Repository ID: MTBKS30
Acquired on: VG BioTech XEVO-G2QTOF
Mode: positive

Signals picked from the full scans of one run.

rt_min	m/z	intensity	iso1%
1.38	394.986	2.9e1	-
1.45	393.984	1.8e2	-
1.45	101.978	7.6e1	-
13.02	113.964	9.2e1	-
